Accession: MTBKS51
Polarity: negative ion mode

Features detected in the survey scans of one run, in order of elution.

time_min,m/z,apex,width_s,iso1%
14.87,902.682,2.8e1,6,-
14.87,160.838,1.7e1,6,-
14.87,885.685,8.1e0,8,-
14.87,174.831,4.9e1,7,-
14.87,176.829,1.4e1,3,-
14.87,125.929,1.3e1,10,-
14.88,421.226,1.2e1,6,-
14.88,452.344,1.0e1,6,-
14.90,493.388,1.3e1,3,-
14.90,326.778,7.1e0,4,-
14.91,161.864,1.7e1,7,-
14.91,160.847,1.4e1,4,-
14.91,294.183,8.1e0,6,-
14.92,113.926,1.6e1,7,-
14.92,314.743,1.4e1,5,-
14.93,125.925,2.0e1,3,-
14.93,144.919,1.7e1,3,-
14.93,572.431,1.1e1,4,-
14.93,693.535,7.1e0,5,-
14.93,174.828,5.0e1,3,-
14.93,200.853,3.0e1,7,-
14.94,234.821,1.6e1,7,-
14.95,176.831,1.7e1,2,-
14.95,127.873,9.1e0,6,-
14.96,485.292,4.8e1,3,-
14.96,174.831,4.4e1,11,-
14.96,494.108,2.2e1,4,-
14.96,101.930,1.9e1,4,-
14.96,573.445,7.1e0,5,-
14.97,200.858,2.2e1,5,-
14.97,197.850,1.1e1,4,-
14.98,293.175,3.5e1,7,-
14.98,272.786,9.7e0,4,-
14.98,339.210,8.1e0,2,-
14.98,210.822,2.0e1,7,-
14.98,102.934,2.0e1,9,-
14.98,182.862,1.5e1,6,-
14.99,113.924,1.6e1,9,-
14.99,114.931,1.4e1,5,-
14.99,144.932,1.0e1,4,-
